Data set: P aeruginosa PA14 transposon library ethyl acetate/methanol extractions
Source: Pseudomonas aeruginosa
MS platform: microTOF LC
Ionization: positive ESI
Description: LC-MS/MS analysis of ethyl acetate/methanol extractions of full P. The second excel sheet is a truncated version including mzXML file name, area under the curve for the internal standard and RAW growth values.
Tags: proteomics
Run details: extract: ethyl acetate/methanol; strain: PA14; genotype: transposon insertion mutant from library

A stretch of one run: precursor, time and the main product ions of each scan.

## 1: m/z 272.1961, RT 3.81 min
156.0755/3% 158.0614/6%
159.0663/82% 160.0725/13%
168.0789/8% 172.0731/65%
173.0821/12% 175.0546/8%
176.0681/4% 183.0632/3%
184.0746/70% 185.0807/40%
186.0877/20% 187.0863/10%
198.0900/10% 199.0957/4%
206.0996/3% 230.7429/5%
240.2403/3% 270.1851/100%

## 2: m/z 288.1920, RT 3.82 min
104.0452/2% 130.0585/2%
132.0433/3% 146.0625/7%
154.0569/2% 156.0834/2%
158.0560/2% 159.0682/39%
160.0651/4% 162.0520/10%
163.0596/2% 172.0731/7%
173.0827/4% 174.0524/5%
175.0611/19% 176.0730/3%
177.0675/3% 183.0710/11%
184.0715/6% 185.0778/9%
187.0682/3% 188.0685/6%
189.0798/5% 196.0715/3%
198.0886/16% 199.0985/2%
200.0736/4% 201.8483/2%
202.0902/5% 212.1091/2%
240.1450/3% 245.1756/3%
270.1842/4% 271.2154/2%
286.1816/25% 288.1955/100%

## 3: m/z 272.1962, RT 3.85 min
131.0733/5% 143.0837/5%
145.0571/4% 146.0545/3%
156.0783/3% 159.0677/81%
160.0684/12% 162.0564/8%
162.9746/4% 164.0341/3%
168.0814/11% 170.0946/3%
172.0765/73% 172.9556/3%
173.0859/6% 174.0882/5%
175.0731/4% 176.0682/5%
184.0726/67% 185.0826/32%
186.0882/12% 188.0796/3%
198.0938/8% 212.0999/3%
270.1839/100%

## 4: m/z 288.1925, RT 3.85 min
116.0500/4% 132.0433/4%
145.0729/4% 146.0603/4%
147.0677/9% 148.0665/4%
158.0617/5% 159.0690/44%
160.0728/10% 162.0540/9%
169.0850/4% 170.0977/5%
172.0758/9% 174.0542/8%
175.0629/26% 176.0685/4%
181.0765/3% 183.0716/10%
184.0735/10% 185.0820/8%
186.0876/21% 187.0665/6%
188.0704/8% 189.0765/4%
192.0628/4% 197.0773/4%
198.0923/11% 200.0762/4%
201.0794/8% 223.1668/4%
225.0978/3% 230.1334/4%
240.9919/4% 270.1888/7%
286.1808/43% 288.1940/100%

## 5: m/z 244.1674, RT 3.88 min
116.0636/1% 120.0387/2%
132.0768/2% 146.0643/2%
147.0655/2% 154.0988/2%
158.0627/2% 159.0675/44%
160.0736/8% 161.0758/2%
172.0749/11% 173.0845/5%
174.0271/2% 175.0571/3%
184.0755/4% 186.0476/3%
188.0643/2% 199.0506/1%
215.0900/2% 227.9048/2%
242.1535/2% 244.1690/100%

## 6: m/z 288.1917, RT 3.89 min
117.0063/2% 130.0699/3%
144.0453/3% 147.0571/2%
158.0578/9% 159.0650/23%
160.0720/9% 162.0535/11%
163.0558/3% 171.0648/2%
172.0720/4% 173.0788/2%
175.0610/18% 176.0626/2%
177.0643/2% 183.0655/7%
184.0752/13% 185.0788/8%
186.0864/16% 188.0661/7%
189.0754/2% 197.0860/2%
198.0875/15% 199.1332/3%
200.1035/4% 202.0853/5%
209.9514/2% 212.1026/5%
214.1233/3% 216.1008/2%
226.1211/3% 240.1321/3%
242.1606/3% 286.1793/30%
286.3239/3% 288.1954/100%

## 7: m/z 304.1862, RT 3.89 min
130.0657/3% 158.0629/5%
159.0673/12% 160.0724/5%
162.0565/3% 172.0780/4%
173.0782/4% 175.0629/5%
176.0678/12% 183.0711/4%
184.0726/6% 198.0929/11%
286.1796/100% 287.1837/11%
304.1877/11%

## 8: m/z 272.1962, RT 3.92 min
145.0492/6% 156.0833/4%
158.0619/3% 159.0661/100%
160.0699/9% 167.0601/3%
168.0779/7% 172.0764/36%
173.0800/21% 175.0592/10%
176.0698/5% 184.0751/52%
185.0828/28% 186.0884/12%
187.0865/3% 198.0895/5%
211.1416/4% 256.1239/3%
270.1854/93%

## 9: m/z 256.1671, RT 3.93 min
92.0586/9% 103.0463/10%
116.0498/6% 120.0387/6%
123.9529/6% 124.0949/8%
130.0584/10% 144.0452/6%
146.0565/8% 158.0564/22%
159.0668/100% 160.0742/6%
162.0545/9% 168.0833/10%
172.0732/44% 174.0578/11%
175.0623/69% 177.0419/11%
183.0630/16% 184.0772/23%
186.0678/45% 187.0952/6%
188.0642/6% 200.0977/9%
202.1561/6% 212.1089/12%
214.1103/9%

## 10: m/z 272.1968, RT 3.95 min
147.0676/2% 158.0593/2%
159.0667/33% 160.0732/2%
162.0534/2% 168.0810/3%
169.0765/1% 172.0762/15%
173.0801/7% 175.0618/3%
183.0717/1% 184.0738/23%
185.0825/13% 186.0901/8%
188.0731/2% 199.1022/2%
200.1014/1% 212.1090/1%
214.1236/2% 270.1846/37%
272.2006/100%

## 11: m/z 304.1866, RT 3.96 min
146.0598/8% 158.0565/9%
159.0655/16% 172.0786/7%
174.0524/14% 175.0614/33%
184.0735/14% 186.0581/27%
187.0779/6% 188.0644/8%
198.0939/8% 202.0775/7%
214.1096/7% 240.2205/8%
251.9082/9% 256.1751/6%
257.1248/8% 260.1797/9%
263.1181/12% 282.8509/8%
284.2033/21% 286.1796/100%
287.1799/41% 288.2147/6%
289.9922/5% 302.2110/8%

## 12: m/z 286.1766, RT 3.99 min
105.0489/4% 144.0377/4%
156.0770/11% 158.0624/7%
159.0678/54% 160.0685/12%
162.0557/17% 167.0355/4%
171.0715/7% 172.0736/21%
173.0782/9% 174.0492/7%
175.0614/43% 176.0669/13%
183.0664/19% 184.0742/46%
185.0802/24% 186.0654/15%
188.0685/9% 189.0753/8%
196.0696/6% 198.0917/65%
199.0949/10% 200.0709/13%
202.0808/8% 203.0805/4%
212.1022/9% 213.1096/5%
214.0885/5% 226.1236/6%
240.1351/5% 241.1499/6%
242.1585/4% 270.1814/6%
284.1945/4% 286.1802/100%

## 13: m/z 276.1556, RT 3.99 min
104.0452/6% 132.0432/4%
146.0586/18% 147.0689/21%
158.0603/3% 159.0645/16%
160.0718/12% 162.0577/16%
172.0759/14% 174.0523/8%
175.0627/81% 176.0694/10%
178.0514/5% 186.0921/7%
188.0666/13% 189.0719/11%
200.0681/4% 202.0846/18%
202.1677/4% 203.0828/5%
257.1962/4% 272.2007/3%
273.2047/9% 274.1822/100%
276.1595/48%

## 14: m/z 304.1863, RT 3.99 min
93.0520/8% 120.0457/7%
130.0584/9% 146.0589/16%
148.0663/7% 158.0580/16%
159.0683/74% 160.0713/15%
162.0562/7% 172.0789/8%
175.0605/58% 176.0745/24%
182.0812/8% 186.0569/28%
187.0604/11% 188.0672/18%
189.0808/8% 191.0745/8%
198.0952/6% 200.0681/9%
201.0783/22% 202.0747/11%
206.0720/8% 215.0900/14%
222.0918/8% 224.1007/7%
230.1138/11% 230.1912/7%
245.1056/7% 256.1630/7%
259.1524/7% 268.1670/10%
284.1635/24% 286.1792/100%
287.1778/8% 302.1735/23%

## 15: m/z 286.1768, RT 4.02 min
116.0499/4% 130.0600/5%
144.0505/4% 146.0596/9%
147.0694/3% 156.0859/5%
158.0575/11% 159.0662/47%
160.0718/11% 162.0547/19%
170.0588/6% 172.0746/25%
173.0745/5% 174.0602/4%
175.0599/26% 176.0662/11%
183.0656/8% 184.0751/50%
185.0817/14% 186.0779/14%
187.1301/3% 188.0726/8%
189.0698/7% 198.0906/61%
199.0954/9% 201.0847/4%
202.0849/3% 210.0992/5%
211.1075/5% 212.1117/6%
226.1190/8% 227.1261/4%
254.1517/4% 268.1674/6%
284.1998/7% 286.1787/100%

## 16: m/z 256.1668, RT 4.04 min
104.0452/10% 119.0491/8%
146.0616/25% 147.0667/26%
158.0564/6% 159.0680/77%
172.0752/42% 174.0496/21%
175.0653/68% 176.0594/13%
177.0758/9% 183.0630/11%
184.0717/32% 185.0855/31%
186.0543/100% 187.0392/4%
188.0733/44% 189.0796/6%
192.0626/10% 196.0761/12%
198.0895/13% 199.0686/7%
200.1080/12% 201.0972/7%
202.0791/8% 203.0272/7%
228.1358/9% 239.0560/6%
252.9511/7%

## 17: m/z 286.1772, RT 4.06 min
132.0753/2% 144.0433/3%
145.0570/2% 146.0622/5%
147.0636/3% 158.0618/9%
159.0670/48% 160.0719/12%
162.0530/9% 164.0586/3%
171.0694/3% 172.0753/24%
173.0760/3% 174.0598/6%
175.0632/21% 176.0667/3%
183.0656/15% 184.0755/46%
185.0791/11% 186.0612/15%
188.0698/8% 196.0764/9%
198.0924/38% 199.0993/12%
200.0984/5% 202.0877/3%
212.1078/10% 213.1100/3%
226.1274/4% 228.1361/2%
240.1376/7% 268.1737/5%
270.1833/6% 271.1924/3%
284.1989/4% 286.1813/100%

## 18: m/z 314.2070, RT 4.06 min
83.0788/8% 159.0642/28%
160.0744/14% 167.0356/14%
171.0717/6% 172.0735/7%
175.0681/10% 183.0682/13%
184.0712/10% 188.0720/9%
191.0306/9% 198.0932/5%
210.0921/27% 211.0985/14%
213.9512/10% 221.1104/8%
224.1104/12% 228.0687/9%
244.1487/7% 245.0958/6%
254.1491/7% 271.1294/6%
284.1927/6% 296.2036/100%
297.2065/19% 298.2017/8%
299.2039/6% 312.2430/9%
314.2040/43%

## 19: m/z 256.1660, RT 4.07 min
146.0632/29% 147.0641/15%
159.0671/53% 160.0744/14%
168.0846/9% 172.0735/23%
173.0784/7% 174.0525/12%
175.0579/60% 176.0637/9%
184.0765/9% 185.0931/7%
186.0539/100% 187.0532/7%
188.0645/7% 189.0773/17%
198.0879/22% 200.0683/18%
201.0751/15% 204.9209/9%
210.0995/7% 234.9350/9%

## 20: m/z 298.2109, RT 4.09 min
130.0297/17% 146.0610/14%
158.0488/14% 159.0584/33%
160.0743/17% 170.9552/12%
172.0744/100% 173.0836/40%
182.1161/18% 185.0785/22%
186.0565/19% 189.0714/12%
199.1051/13% 200.1137/14%
201.1068/17% 206.0908/13%
209.9428/19% 210.0813/22%
211.0988/12% 212.9086/15%
224.1203/15% 228.0979/14%
229.1388/16% 243.0746/12%
296.2036/21%

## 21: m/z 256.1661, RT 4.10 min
117.0618/9% 146.0570/17%
147.0669/16% 159.0673/62%
160.0747/20% 163.1132/10%
172.0726/40% 173.0870/18%
174.0583/12% 175.0612/35%
176.0599/7% 176.8558/11%
183.0721/10% 184.0760/44%
186.0551/100% 187.0609/11%
188.0648/7% 191.9394/6%
198.0837/10% 200.0805/5%
201.1144/9% 202.0842/9%
224.0917/8% 234.9516/9%
241.0318/9%

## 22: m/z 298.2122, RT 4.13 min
118.0636/12% 133.0706/14%
145.0492/16% 146.0522/18%
158.0645/10% 159.0682/100%
160.0701/15% 162.0562/12%
172.0746/88% 173.0782/12%
184.0685/10% 185.1064/13%
186.0939/21% 197.0950/12%
199.0914/19% 201.1243/13%
210.0900/15% 212.0904/16%
215.1180/16% 216.1008/19%
217.0670/12% 225.1228/14%
226.1327/11% 240.1808/12%
249.9593/14% 250.1105/13%
254.1488/15% 263.1077/10%
296.1979/21%

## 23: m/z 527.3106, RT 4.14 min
176.0679/3% 185.0804/9%
195.1312/4% 211.1305/3%
248.9123/6% 256.1681/5%
260.1643/10% 268.1717/3%
270.1828/100% 271.1901/17%
272.1966/15% 273.2007/5%
336.9868/4% 357.8712/6%
379.2097/3% 381.2594/4%
382.2568/6% 527.3151/6%

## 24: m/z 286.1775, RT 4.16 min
129.0694/3% 130.0638/2%
144.0416/3% 145.0482/5%
146.0576/5% 155.0691/3%
156.0772/3% 158.0606/12%
159.0676/36% 160.0696/5%
162.0535/15% 170.0598/3%
172.0754/17% 174.0529/4%
175.0614/17% 176.0693/9%
183.0639/17% 184.0760/24%
185.0831/7% 186.0841/17%
187.0674/2% 188.0696/7%
196.0774/3% 198.0899/38%
199.0924/7% 200.0789/4%
201.0747/4% 202.0871/5%
210.0911/3% 212.1063/6%
213.1097/4% 226.1237/4%
240.1390/5% 270.1826/3%
284.1989/4% 286.1799/100%

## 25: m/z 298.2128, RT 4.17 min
115.0494/7% 144.0375/6%
158.0562/7% 158.9229/10%
159.0673/50% 160.0741/6%
172.0748/35% 173.0798/6%
174.0693/4% 183.0628/10%
184.0646/9% 186.0937/7%
188.0640/5% 189.0794/4%
193.0707/7% 196.0759/12%
197.0858/6% 198.0893/16%
203.0542/5% 209.0839/6%
210.0898/5% 211.1068/7%
214.0813/6% 224.1099/7%
245.1152/5% 248.9824/5%
290.0025/4% 296.2005/20%
298.2156/100%

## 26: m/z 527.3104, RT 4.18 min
168.0831/5% 171.9227/8%
187.0514/6% 211.1307/6%
213.1776/4% 229.0704/5%
253.1435/7% 256.1543/6%
258.1854/6% 260.1586/7%
268.1710/7% 270.1863/100%
271.1842/14% 272.1989/16%
276.1476/6% 284.8694/5%
299.1040/5% 331.1960/6%
341.0471/6% 345.8904/6%
376.9782/6% 381.2590/9%
382.2620/8% 390.7399/5%
404.8251/7% 409.1844/6%
434.0359/6% 525.3014/5%
527.3126/26%

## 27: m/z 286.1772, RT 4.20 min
130.0681/4% 146.0598/10%
156.0785/7% 158.0581/17%
159.0671/100% 160.0739/12%
162.0539/25% 168.0772/5%
171.0699/6% 172.0745/34%
173.0822/4% 174.0546/7%
175.0615/23% 176.0676/9%
183.0665/13% 184.0757/41%
185.0815/14% 186.0856/30%
188.0694/9% 196.0746/4%
198.0910/50% 199.0980/15%
200.0978/7% 201.0747/4%
202.0852/4% 212.1049/11%
214.1167/3% 226.1188/6%
240.1351/7% 270.1851/5%
284.2014/6% 286.1803/87%

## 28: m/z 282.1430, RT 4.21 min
145.0492/26% 159.0651/100%
160.0695/37% 161.0354/18%
162.0562/19% 172.0752/73%
173.0866/45% 182.0898/34%
183.0595/16% 184.0715/58%
185.0840/90% 186.0505/26%
195.0244/31% 196.0762/29%
198.0912/56% 201.0702/30%
209.0934/35% 212.9360/30%
226.1105/12% 254.1590/34%

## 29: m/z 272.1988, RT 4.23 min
158.0586/2% 159.0679/45%
160.0705/5% 168.0789/4%
172.0753/23% 173.0797/4%
175.0610/2% 184.0756/29%
185.0815/13% 186.0887/7%
198.0903/2% 199.0961/1%
270.1861/42% 272.2020/100%

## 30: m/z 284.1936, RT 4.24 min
116.0429/5% 144.0408/4%
145.0502/7% 146.0600/21%
158.0592/13% 159.0655/67%
160.0731/19% 162.0573/14%
168.0750/5% 170.0587/4%
172.0745/38% 173.0865/5%
174.0512/16% 175.0645/20%
176.0637/7% 183.0679/10%
184.0755/56% 185.0818/22%
186.0561/37% 187.0516/4%
188.0697/17% 196.0773/7%
197.0813/4% 198.0913/100%
199.0977/17% 200.0982/5%
201.0758/4% 202.0860/7%
210.0789/4% 211.0889/8%
212.1065/21% 215.0992/4%
224.1101/5% 226.1223/15%
240.1330/20% 268.1692/10%

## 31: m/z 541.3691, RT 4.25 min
156.1230/3% 172.0733/3%
184.0733/6% 198.1253/4%
270.0980/4% 270.1847/100%
271.1888/13% 272.2020/52%
273.2003/9% 283.0651/3%
288.2036/3% 395.4794/6%

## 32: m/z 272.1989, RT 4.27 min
159.0675/33% 160.0704/4%
168.0813/2% 172.0754/15%
173.0805/4% 175.0621/1%
184.0757/20% 185.0822/11%
186.0895/5% 198.0916/2%
270.1859/38% 272.2019/100%

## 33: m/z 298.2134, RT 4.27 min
113.9718/3% 116.0499/4%
143.0068/4% 146.0643/4%
156.0754/4% 158.0614/5%
159.0675/58% 160.0652/7%
168.0834/3% 172.0721/55%
173.0819/10% 176.0680/3%
183.0707/9% 184.0821/3%
186.0996/6% 196.0762/6%
197.0861/3% 198.1175/3%
202.0837/4% 209.0842/2%
210.0901/10% 211.0983/2%
212.1090/8% 213.1221/3%
214.1096/3% 216.1102/8%
228.1552/3% 242.1606/3%
254.1590/4% 282.1759/3%
296.1957/13% 298.2175/100%

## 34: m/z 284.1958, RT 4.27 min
130.0637/9% 132.0456/6%
144.0441/8% 146.0576/11%
156.0795/4% 158.0591/45%
159.0659/59% 160.0748/21%
162.0518/22% 168.0814/4%
170.0578/9% 172.0768/28%
173.0835/11% 174.0532/20%
175.0608/46% 176.0668/23%
182.0898/6% 183.0686/19%
184.0741/91% 185.0819/22%
186.0620/23% 188.0721/18%
194.0909/5% 196.0753/7%
197.0807/7% 198.0912/100%
199.0914/9% 200.0956/8%
202.0922/11% 210.0923/7%
212.1066/20% 213.1127/5%
226.1185/22% 240.1358/16%
268.1670/7% 284.1979/21%

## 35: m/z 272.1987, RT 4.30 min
158.0588/2% 159.0683/39%
160.0712/4% 168.0784/3%
172.0756/22% 173.0807/5%
175.0650/2% 184.0755/24%
185.0823/11% 186.0882/5%
198.0913/3% 270.1863/36%
272.2025/100%

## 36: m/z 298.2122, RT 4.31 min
83.0788/3% 130.0585/3%
145.0417/3% 147.0599/3%
156.0436/3% 158.0646/3%
159.0687/37% 160.0697/6%
172.0761/42% 173.0798/13%
175.0604/2% 176.0766/2%
177.9167/2% 180.0828/2%
181.0850/2% 183.0663/3%
184.0765/5% 186.0885/3%
188.0732/3% 194.9088/2%
196.0763/3% 198.0856/6%
200.1003/2% 211.0985/2%
212.0070/3% 214.1284/2%
216.8888/5% 217.0766/6%
224.1199/2% 235.9619/4%
244.9761/3% 253.1745/4%
273.9706/3% 282.1868/3%
296.1988/10% 298.2157/100%

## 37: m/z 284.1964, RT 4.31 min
144.0421/5% 146.0562/7%
147.0676/3% 156.0772/11%
158.0592/11% 159.0663/48%
160.0725/11% 162.0553/33%
171.0676/6% 172.0747/28%
173.0840/7% 174.0548/17%
175.0629/24% 176.0651/5%
183.0688/17% 184.0749/61%
185.0837/15% 186.0571/20%
188.0722/6% 198.0909/100%
199.0931/11% 200.0748/5%
202.0868/9% 210.0902/4%
212.1041/13% 213.1129/4%
214.1223/4% 226.1223/11%
240.1392/9% 258.1804/4%
268.1729/3% 284.1995/17%

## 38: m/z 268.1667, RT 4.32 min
158.0574/4% 159.0665/35%
168.0814/12% 172.0741/19%
173.0814/3% 184.0754/100%
185.0827/37% 186.0906/12%
198.0906/10%

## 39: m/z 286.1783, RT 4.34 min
130.0638/4% 132.0458/3%
144.0466/2% 146.0577/5%
147.0657/2% 156.0801/4%
158.0587/17% 159.0670/66%
160.0734/7% 162.0544/17%
168.0822/2% 171.0665/3%
172.0746/25% 173.0803/4%
174.0555/5% 175.0614/15%
176.0686/6% 183.0681/14%
184.0753/50% 185.0804/14%
186.0792/10% 187.0670/2%
188.0696/7% 196.0750/3%
197.0817/2% 198.0919/63%
199.0950/13% 212.1069/8%
226.1238/6% 240.1377/8%
268.1711/3% 284.1977/4%
286.1808/100%

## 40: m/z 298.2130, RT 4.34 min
145.0569/5% 146.0643/8%
158.0571/26% 159.0683/100%
160.0662/18% 162.0520/4%
167.0767/5% 172.0763/89%
173.0811/34% 174.0607/5%
175.0629/4% 177.0426/8%
183.0664/9% 184.0731/27%
185.0757/8% 186.0940/12%
189.0797/6% 196.0794/9%
197.0840/7% 198.0862/10%
199.0993/5% 200.1061/7%
210.0891/7% 211.0983/5%
212.1090/8% 216.0914/5%
224.1102/5% 228.1359/5%
229.9591/5% 245.1056/7%
296.1971/19%
